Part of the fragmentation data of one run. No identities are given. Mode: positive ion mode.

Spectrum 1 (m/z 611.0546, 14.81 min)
m/z | Height
--- | ---
609.384 | 100.00
611.058 | 3.65

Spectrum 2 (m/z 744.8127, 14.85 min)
m/z | Height
--- | ---
744.806 | 100.00
609.386 | 44.35
186.117 | 28.14
351.204 | 23.74
554.327 | 18.87
409.237 | 16.82
467.289 | 16.82
609.724 | 16.82
389.236 | 16.67
447.279 | 15.25
496.809 | 15.09
215.132 | 13.99
400.230 | 13.84
380.742 | 13.68

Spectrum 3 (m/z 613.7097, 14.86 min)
m/z | Height
--- | ---
610.383 | 100.00
610.715 | 96.39
610.052 | 85.45
611.060 | 22.88
609.722 | 21.08
611.400 | 17.65
191.008 | 16.50
193.009 | 16.17
174.058 | 14.71
505.301 | 14.71
175.056 | 14.05
175.123 | 13.89
447.274 | 13.72
610.508 | 13.72

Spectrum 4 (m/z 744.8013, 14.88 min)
m/z | Height
--- | ---
744.797 | 100.00
679.415 | 19.33
409.243 | 17.24
497.297 | 16.38
621.375 | 14.79
713.394 | 12.19
725.047 | 11.95
467.769 | 11.83
379.673 | 11.33
706.007 | 10.72
389.216 | 10.22
609.701 | 10.22
137.104 | 9.98
157.092 | 9.98

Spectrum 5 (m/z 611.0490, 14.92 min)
m/z | Height
--- | ---
609.381 | 100.00
611.052 | 3.75

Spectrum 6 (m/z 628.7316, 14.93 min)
m/z | Height
--- | ---
628.732 | 100.00
609.391 | 25.46
389.234 | 19.74
621.394 | 17.03
351.713 | 12.30
609.725 | 12.16
438.266 | 12.02
380.227 | 11.44
554.356 | 11.30
610.059 | 10.30
487.313 | 10.16
117.080 | 9.73
155.085 | 9.58
172.056 | 9.44

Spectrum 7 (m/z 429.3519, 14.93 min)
m/z | Height
--- | ---
165.084 | 100.00
205.110 | 22.05
166.094 | 20.56
191.099 | 19.08
177.078 | 18.64
429.354 | 16.56
427.312 | 14.20
151.069 | 13.76
289.204 | 12.13
96.920 | 10.95
175.112 | 10.65
195.081 | 10.06
164.077 | 9.61
237.977 | 9.61

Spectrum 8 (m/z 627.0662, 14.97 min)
m/z | Height
--- | ---
621.379 | 100.00
389.235 | 98.19
447.261 | 87.35
380.205 | 77.73
351.203 | 75.93
496.303 | 61.43
409.744 | 59.62
574.856 | 58.45
623.615 | 58.45
157.113 | 57.23
503.290 | 56.64
625.259 | 54.20
624.336 | 53.03
625.335 | 49.39

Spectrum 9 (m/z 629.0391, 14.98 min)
m/z | Height
--- | ---
629.038 | 100.00
389.214 | 9.06
175.118 | 5.55
621.360 | 5.42
313.174 | 5.32
563.329 | 4.38
215.127 | 4.14
467.272 | 3.98
467.750 | 3.95
409.220 | 3.88
371.705 | 3.78
438.243 | 3.68
564.313 | 3.54
496.274 | 3.38

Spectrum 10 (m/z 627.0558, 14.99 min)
m/z | Height
--- | ---
505.288 | 100.00
389.212 | 81.49
447.258 | 76.61
564.328 | 59.23
467.267 | 56.59
621.361 | 55.08
380.205 | 52.83
371.721 | 48.68
313.169 | 47.92
342.691 | 47.92
409.226 | 45.29
625.245 | 42.65
624.338 | 42.26
400.230 | 41.14

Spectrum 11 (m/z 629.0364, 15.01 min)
m/z | Height
--- | ---
629.035 | 100.00
621.366 | 5.08
447.250 | 5.04
389.216 | 4.72
496.291 | 4.05
380.205 | 3.97
380.711 | 3.69
525.289 | 3.69
505.286 | 3.45
467.255 | 3.23
612.346 | 3.09
438.238 | 3.07
390.219 | 2.88
503.283 | 2.78

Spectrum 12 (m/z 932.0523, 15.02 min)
m/z | Height
--- | ---
932.055 | 100.00
564.314 | 15.01
331.186 | 11.61
371.212 | 11.30
186.102 | 10.83
537.132 | 10.22
372.202 | 10.06
745.777 | 9.91
447.239 | 9.75
921.768 | 9.59
431.238 | 9.44
738.431 | 9.29
235.956 | 8.67
157.087 | 8.05

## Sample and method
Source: Homo sapiens
MS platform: maXis
Study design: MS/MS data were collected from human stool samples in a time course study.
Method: maXis instrument, MS/MS
Material: stool
Title: Human Stool Study from Human Stool
Keywords: Human, Time Course, Stool
Accession: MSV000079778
